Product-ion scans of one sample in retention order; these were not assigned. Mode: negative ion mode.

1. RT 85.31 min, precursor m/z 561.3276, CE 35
m/z = 543.353 515.166 513.929 427.663 292.071 283.009 279.265 253.240
RA = 55 1000 43 37 47 54 663 33

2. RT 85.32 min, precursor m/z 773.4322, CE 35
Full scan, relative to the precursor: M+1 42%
m/z = 756.591 752.535 728.542 715.952 687.348 679.151 674.855 629.462 621.882 603.554 591.581 522.644 476.911 475.938 464.333 443.208 367.338 235.950
RA = 111 75 1000 245 152 218 65 148 127 78 114 124 207 125 56 51 103 68

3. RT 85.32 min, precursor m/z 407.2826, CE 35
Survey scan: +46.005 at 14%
m/z = 389.354 343.275
RA = 1000 67

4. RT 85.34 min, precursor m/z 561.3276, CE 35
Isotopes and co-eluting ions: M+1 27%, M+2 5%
m/z = 543.157 515.152 279.258
RA = 48 1000 702

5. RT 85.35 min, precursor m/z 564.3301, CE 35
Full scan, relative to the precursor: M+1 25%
m/z = 505.389 504.300
RA = 1000 216

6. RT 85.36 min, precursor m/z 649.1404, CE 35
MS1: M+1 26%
m/z = 630.998 613.207 610.629 605.316 585.069 580.177 578.534 572.221 564.360 537.864 519.585
RA = 110 33 32 1000 30 43 88 39 169 38 35

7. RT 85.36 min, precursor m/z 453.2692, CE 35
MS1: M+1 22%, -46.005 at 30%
m/z = 435.139 407.356 255.300
RA = 59 1000 125

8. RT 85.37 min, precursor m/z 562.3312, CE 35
m/z = 516.249 515.114 478.402 431.281 279.262 269.040
RA = 1000 50 91 66 227 702

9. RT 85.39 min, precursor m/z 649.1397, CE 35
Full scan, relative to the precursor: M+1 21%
m/z = 631.493 605.236 604.591 602.679 585.215
RA = 75 1000 42 72 41

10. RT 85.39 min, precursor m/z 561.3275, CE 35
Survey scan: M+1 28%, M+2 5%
m/z = 516.910 516.174 515.281 431.218 280.300 279.245 269.140 254.060 253.140
RA = 31 1000 65 99 485 191 520 50 58

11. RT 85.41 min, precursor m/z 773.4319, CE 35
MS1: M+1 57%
m/z = 757.532 756.393 755.455 728.486 692.918 687.605 656.040 553.663 537.388 513.175 497.062 478.333 461.324 443.164 308.329 295.354 293.177 257.297
RA = 235 74 122 1000 90 129 261 47 64 100 162 343 161 243 162 61 70 142

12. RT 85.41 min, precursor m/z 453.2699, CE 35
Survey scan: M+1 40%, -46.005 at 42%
m/z = 435.368 407.390
RA = 45 1000

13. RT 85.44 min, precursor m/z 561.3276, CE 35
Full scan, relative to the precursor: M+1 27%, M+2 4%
m/z = 545.562 517.234 516.359 431.285 280.220 270.172 269.075 253.192
RA = 37 216 83 185 109 69 1000 54

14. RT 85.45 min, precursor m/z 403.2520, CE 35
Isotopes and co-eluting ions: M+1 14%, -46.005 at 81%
m/z = 388.438 387.252 386.449 385.353 384.458 375.190 367.267 359.895 359.133 357.134 339.262 330.252 327.702 319.385 288.305 205.116 152.937 151.068
RA = 79 246 70 681 104 117 50 45 92 1000 462 35 56 38 46 54 921 76

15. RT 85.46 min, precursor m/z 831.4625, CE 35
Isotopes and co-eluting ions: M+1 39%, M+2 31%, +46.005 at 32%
m/z = 795.430 752.645 679.221 665.559 652.382 575.490 563.176 559.585 551.357 545.165 537.566 533.678 485.285 327.321 309.089 291.223 253.204 249.307
RA = 1000 301 119 303 78 140 287 229 95 406 302 113 160 426 300 88 234 166

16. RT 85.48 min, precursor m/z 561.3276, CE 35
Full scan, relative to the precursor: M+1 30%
m/z = 517.325 516.525 443.393 431.295 311.050 281.264 280.352 279.351 270.184 269.068 255.183
RA = 432 112 108 277 48 104 173 111 88 1000 30

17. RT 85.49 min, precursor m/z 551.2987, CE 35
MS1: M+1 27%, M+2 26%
m/z = 537.486 533.826 533.111 515.079 507.373 504.918 497.715 494.298 493.282 483.148 466.164 465.134 433.716 388.694 371.233 285.295 179.190 166.807
RA = 246 130 845 481 296 285 181 325 117 1000 107 220 200 201 224 230 162 112

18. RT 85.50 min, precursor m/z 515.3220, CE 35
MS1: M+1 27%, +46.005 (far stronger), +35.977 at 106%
m/z = 509.899 509.138 497.481 485.522 479.974 479.232 468.964 457.172 444.504 367.405 355.370 327.214 299.272 261.227 253.246 238.094 172.926 155.135
RA = 44 79 217 249 63 81 1000 148 300 42 82 180 50 45 466 98 224 43

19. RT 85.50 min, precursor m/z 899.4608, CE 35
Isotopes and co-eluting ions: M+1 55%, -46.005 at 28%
m/z = 881.559 865.761 863.482 857.392 853.450 845.351 837.455 792.684 770.612 754.566 656.383 621.488 618.030 613.459 588.974 545.340 518.256 311.336
RA = 574 245 127 84 1000 316 96 246 97 606 305 97 160 251 118 369 203 82

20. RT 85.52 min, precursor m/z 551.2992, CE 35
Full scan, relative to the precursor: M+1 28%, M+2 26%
m/z = 551.295 537.373 534.737 533.524 523.251 522.194 509.316 507.583 506.774 495.287 492.544 481.384 477.555 473.064 425.192 381.360 354.917 333.170
RA = 102 94 354 1000 147 182 169 93 50 57 177 90 95 153 98 102 98 333

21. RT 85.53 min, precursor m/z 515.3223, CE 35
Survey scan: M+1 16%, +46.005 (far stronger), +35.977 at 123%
m/z = 498.403 497.548 471.335 469.363 468.083 439.708 313.268 279.325 253.153
RA = 55 138 36 78 37 38 59 1000 79

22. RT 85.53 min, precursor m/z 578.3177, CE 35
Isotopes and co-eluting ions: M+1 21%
m/z = 560.400 542.431 535.443 533.387 532.473 486.113 483.259 482.106 477.474 462.484 447.373 433.302 405.288 392.154 350.237 301.236 255.318
RA = 1000 266 75 135 139 75 49 49 78 152 153 72 130 78 92 133 101

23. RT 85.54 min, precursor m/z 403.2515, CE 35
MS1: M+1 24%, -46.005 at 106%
m/z = 387.440 386.076 385.300 359.169 357.206 339.193 335.010 319.239 314.957 294.748 247.989 204.865 171.111 152.984 132.978
RA = 338 62 837 59 1000 841 65 128 45 40 43 92 56 922 30

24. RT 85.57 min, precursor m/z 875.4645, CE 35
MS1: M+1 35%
m/z = 857.826 856.868 855.118 843.432 838.886 829.237 828.487 816.451 815.419 814.804 779.625 637.602 545.368 530.008 524.972 491.769 461.215 320.219
RA = 462 1000 554 188 582 465 252 199 317 419 401 395 360 221 494 204 376 427

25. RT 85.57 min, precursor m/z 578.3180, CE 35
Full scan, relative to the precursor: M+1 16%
m/z = 560.829 559.514 555.931 542.244 535.307 534.322 532.732 516.310 493.153 479.781 477.305 476.492 462.158 398.346 394.441 381.457 331.032 266.132
RA = 336 996 298 455 564 609 524 1000 712 360 478 221 378 270 257 412 608 711

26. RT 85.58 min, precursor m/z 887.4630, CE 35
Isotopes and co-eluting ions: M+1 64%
m/z = 870.713 869.630 868.492 851.396 843.692 841.502 840.848 827.632 815.216 803.506 783.138 705.619 702.320 625.537 575.679 471.534 415.205 324.106
RA = 59 455 303 295 270 1000 406 332 161 157 137 198 546 204 314 762 119 77

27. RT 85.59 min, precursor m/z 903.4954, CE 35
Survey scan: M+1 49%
m/z = 885.843 880.725 865.710 859.338 857.423 841.490 811.585 801.814 799.339 765.652 675.017 650.786 605.736 546.938 505.155 459.096 397.679 295.901
RA = 1000 280 620 999 191 534 987 407 189 364 189 359 482 269 518 190 201 634

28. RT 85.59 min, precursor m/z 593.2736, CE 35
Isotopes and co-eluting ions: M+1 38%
m/z = 509.295 473.353 459.520 413.309 315.150 299.163 297.283 284.029 277.286 264.957 241.076 223.006
RA = 39 137 41 440 516 356 49 60 1000 32 532 94

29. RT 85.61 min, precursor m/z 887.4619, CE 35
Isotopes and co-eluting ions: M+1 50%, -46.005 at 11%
m/z = 870.588 868.986 857.488 843.607 841.531 836.550 826.584 824.737 810.275 738.552 734.150 708.278 683.390 661.366 656.480 653.419 607.550 276.994
RA = 248 547 211 365 1000 475 340 294 273 316 405 342 177 238 427 206 254 333

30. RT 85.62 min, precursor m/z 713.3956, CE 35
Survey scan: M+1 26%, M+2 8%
m/z = 710.543 694.554 679.343 670.212 667.313 651.245 609.392 567.714 533.116 508.208 477.299 459.393 450.313 446.221 430.198 412.998 397.206 349.209
RA = 73 67 77 59 1000 82 101 103 106 101 79 67 153 48 49 81 158 74

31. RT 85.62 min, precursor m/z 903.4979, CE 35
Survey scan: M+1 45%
m/z = 886.164 885.489 867.385 859.657 857.428 856.692 798.255 774.609 727.170 715.732 683.600 606.395 590.845 579.330 529.558 513.275 397.155 369.427
RA = 243 1000 94 167 511 99 66 115 412 119 316 99 282 556 95 144 113 99

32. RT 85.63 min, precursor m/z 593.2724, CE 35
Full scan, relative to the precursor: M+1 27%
m/z = 575.382 549.788 547.184 525.460 474.194 473.180 413.389 391.156 341.144 333.255 315.181 299.157 284.072 278.218 277.317 255.210 241.000 222.826
RA = 71 62 85 77 89 72 486 99 40 41 331 172 117 42 1000 66 524 40

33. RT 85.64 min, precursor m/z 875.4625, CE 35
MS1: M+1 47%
m/z = 857.320 843.470 831.497 829.228 828.151 814.776 749.734 729.996 724.215 710.852 691.466 616.417 527.691 526.811 509.183 493.399 420.335 343.415
RA = 1000 360 249 696 118 164 257 129 163 237 127 173 109 104 197 303 192 245

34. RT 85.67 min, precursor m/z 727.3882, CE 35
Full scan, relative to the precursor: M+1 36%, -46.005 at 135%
m/z = 709.216 690.356 681.369 677.364 663.427 653.083 643.192 625.791 511.178 501.061 499.490 451.080 449.262 415.377 390.329 349.226 296.137 249.285
RA = 298 82 884 107 1000 81 109 72 61 62 58 127 155 69 60 99 130 141

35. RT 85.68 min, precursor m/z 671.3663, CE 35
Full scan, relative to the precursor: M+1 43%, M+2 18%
m/z = 661.153 653.844 652.965 638.984 635.316 627.343 625.004 610.896 609.512 607.020 571.106 543.028 506.301 485.245 450.442 393.416 360.986 249.217
RA = 115 145 161 133 186 277 1000 108 180 260 213 158 154 340 105 177 204 506

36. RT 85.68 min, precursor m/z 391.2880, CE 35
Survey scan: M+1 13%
m/z = 373.310 345.186 327.300
RA = 188 1000 67

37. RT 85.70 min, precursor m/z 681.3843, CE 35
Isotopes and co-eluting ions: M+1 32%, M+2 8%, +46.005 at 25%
m/z = 663.458 634.819 449.285 431.219 393.435 281.012 252.959 249.302 213.075
RA = 101 39 1000 267 68 35 59 359 74

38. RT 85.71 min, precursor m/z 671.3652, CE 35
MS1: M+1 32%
m/z = 649.628 648.832 639.692 635.436 633.470 628.915 627.262 625.034 616.645 608.306 587.353 522.031 485.230 410.340 393.483 325.335 249.284 201.071
RA = 110 97 168 241 147 128 269 1000 155 133 91 94 515 123 158 142 278 59

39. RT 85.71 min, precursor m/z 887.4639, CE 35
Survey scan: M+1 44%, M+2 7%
m/z = 870.059 855.521 852.727 852.099 842.295 832.288 826.403 803.843 789.555 701.405 564.279 489.072 452.955 291.005
RA = 219 110 335 78 1000 55 67 53 64 87 110 75 140 46

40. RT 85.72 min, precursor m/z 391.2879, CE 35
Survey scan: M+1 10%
m/z = 373.393 347.262 345.297 337.232 277.208
RA = 198 39 1000 59 37

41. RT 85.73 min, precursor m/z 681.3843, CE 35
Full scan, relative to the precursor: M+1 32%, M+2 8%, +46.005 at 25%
m/z = 664.470 646.351 638.382 636.155 610.425 601.252 598.122 586.651 485.450 450.257 449.267 432.198 431.319 252.993 249.144 212.983
RA = 55 32 42 49 32 31 34 33 37 469 1000 119 466 82 326 201

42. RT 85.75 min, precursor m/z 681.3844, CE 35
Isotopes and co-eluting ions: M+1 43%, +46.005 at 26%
m/z = 663.741 644.082 614.328 520.580 450.333 449.295 432.390 431.230 288.106 253.230 250.275 249.261 213.123
RA = 177 34 31 36 235 1000 137 167 32 45 81 334 92

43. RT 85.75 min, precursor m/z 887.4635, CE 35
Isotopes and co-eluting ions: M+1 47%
m/z = 869.230 852.676 842.381 841.579 828.285 821.717 813.632 802.116 798.796 769.401 649.118 544.668 534.182 528.474 522.804 510.329
RA = 433 880 1000 738 299 68 269 508 233 338 209 110 296 465 74 123

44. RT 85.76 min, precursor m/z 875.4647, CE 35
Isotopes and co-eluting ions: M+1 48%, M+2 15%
m/z = 859.234 858.203 857.123 848.593 847.714 830.642 829.964 826.677 814.532 813.655 795.653 760.308 758.999 732.621 727.606 583.686 414.414 335.333
RA = 799 1000 297 132 203 130 511 158 973 294 144 539 172 203 686 143 211 165

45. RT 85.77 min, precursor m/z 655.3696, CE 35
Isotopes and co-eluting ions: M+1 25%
m/z = 640.335 637.320 609.086 601.548 595.656 593.546 573.703 571.077 559.587 510.944 493.746 405.358 395.337 392.943 377.302 359.168 253.206 234.985
RA = 58 126 396 84 67 104 99 104 105 113 63 59 1000 73 516 96 92 59

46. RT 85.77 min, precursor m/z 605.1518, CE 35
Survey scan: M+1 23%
m/z = 587.586 563.364 545.251 473.225 455.184 443.099 269.067
RA = 76 456 240 326 32 65 1000

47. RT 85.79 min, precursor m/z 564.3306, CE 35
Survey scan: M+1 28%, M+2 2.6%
m/z = 518.133 504.358 270.214 269.115
RA = 31 1000 90 43

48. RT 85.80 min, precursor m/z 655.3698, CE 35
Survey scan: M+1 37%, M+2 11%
m/z = 637.318 636.553 632.614 623.409 609.346 537.013 493.474 489.044 423.667 395.339 377.247 296.909 285.023 277.179 253.075 235.220
RA = 112 81 33 41 109 46 52 56 45 1000 540 41 36 701 185 43

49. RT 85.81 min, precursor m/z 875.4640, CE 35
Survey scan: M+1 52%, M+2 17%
m/z = 858.829 858.095 850.966 842.702 840.198 833.503 832.296 830.308 829.056 816.521 815.536 786.585 779.648 745.164 724.173 622.695 545.156 370.454
RA = 208 834 141 109 120 164 437 1000 483 109 306 232 120 391 410 298 309 131

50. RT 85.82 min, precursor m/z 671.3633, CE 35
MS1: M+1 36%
m/z = 653.840 640.150 632.171 628.918 628.159 626.236 624.747 610.764 604.825 596.615 486.104 485.401 478.081 474.492 436.502 392.971 389.448 249.281
RA = 118 51 61 69 67 1000 48 65 63 70 216 154 87 55 171 87 53 192

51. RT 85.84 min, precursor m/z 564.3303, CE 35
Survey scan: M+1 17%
m/z = 504.357 270.146 269.144
RA = 1000 118 111

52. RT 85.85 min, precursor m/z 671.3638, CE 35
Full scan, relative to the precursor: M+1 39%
m/z = 653.693 628.108 626.309 625.445 608.255 604.182 544.150 498.983 487.426 486.211 485.368 447.403 438.670 435.458 277.333 253.224 249.995 249.084
RA = 92 171 1000 781 185 190 122 244 204 305 106 202 103 174 283 101 366 293

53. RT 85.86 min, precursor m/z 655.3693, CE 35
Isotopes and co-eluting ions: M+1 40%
m/z = 638.396 634.849 610.192 593.406 592.433 580.285 571.511 561.297 494.477 396.380 395.238 378.289 377.303 306.867 278.296 277.249 253.227 233.975
RA = 209 53 232 54 78 84 56 54 77 215 860 187 395 76 363 1000 154 57

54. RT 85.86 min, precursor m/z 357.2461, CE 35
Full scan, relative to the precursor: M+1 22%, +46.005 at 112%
m/z = 339.259 323.303 315.393 313.113 311.059 285.292 271.132 242.973 229.257 215.154 201.118
RA = 1000 120 31 40 33 45 41 37 61 44 39

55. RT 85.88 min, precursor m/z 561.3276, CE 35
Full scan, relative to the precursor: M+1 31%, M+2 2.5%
m/z = 554.451 553.108 543.264 517.422 515.175 469.681 279.296 253.067 188.970
RA = 47 59 33 40 1000 46 967 132 38

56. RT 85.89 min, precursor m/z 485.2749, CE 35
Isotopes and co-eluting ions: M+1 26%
m/z = 470.345 469.426 467.668 466.863 451.256 449.154 447.205 441.239 439.440 438.521 430.324 429.398 427.075 425.326 422.926 421.514 287.224 277.255
RA = 549 1000 129 411 119 247 155 251 176 447 123 516 121 133 132 236 201 211

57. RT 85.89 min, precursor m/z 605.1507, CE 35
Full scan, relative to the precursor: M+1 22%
m/z = 587.383 563.262 545.232 473.252 443.186 311.109 269.082
RA = 37 653 346 351 61 154 1000

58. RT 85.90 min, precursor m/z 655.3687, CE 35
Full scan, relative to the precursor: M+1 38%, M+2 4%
m/z = 638.611 637.661 610.709 509.323 502.429 494.361 396.374 395.262 389.390 378.376 377.303 343.720 314.153 278.279 277.235 253.078 235.052 233.119
RA = 77 99 76 56 104 99 315 714 57 217 665 38 33 550 1000 139 66 41

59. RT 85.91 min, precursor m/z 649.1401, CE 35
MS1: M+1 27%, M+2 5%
m/z = 632.912 632.189 631.456 613.779 612.222 606.217 595.600 591.811 566.456 563.577 515.885 479.131 475.253 469.784 465.492 374.959 339.305 321.079
RA = 218 257 956 182 105 1000 229 234 59 115 86 59 171 81 89 73 232 145

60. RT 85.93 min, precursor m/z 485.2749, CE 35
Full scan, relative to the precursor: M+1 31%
m/z = 470.393 469.386 467.757 448.090 441.222 438.839 429.363 428.214 422.453 421.322 399.207 339.259 329.122 325.112 295.064 280.211 277.125 235.233
RA = 479 1000 162 113 69 508 285 62 136 224 61 62 65 65 63 365 123 87

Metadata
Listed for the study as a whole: Petroselinum crispum, blank sample
Instrument: LTQ-FT (Thermo Fisher Scientific)
Run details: treatment: cultivation shelf grown; tissue: shoot; cultivar: Paramount
Title: LC-MS analysis of parsley
Accession: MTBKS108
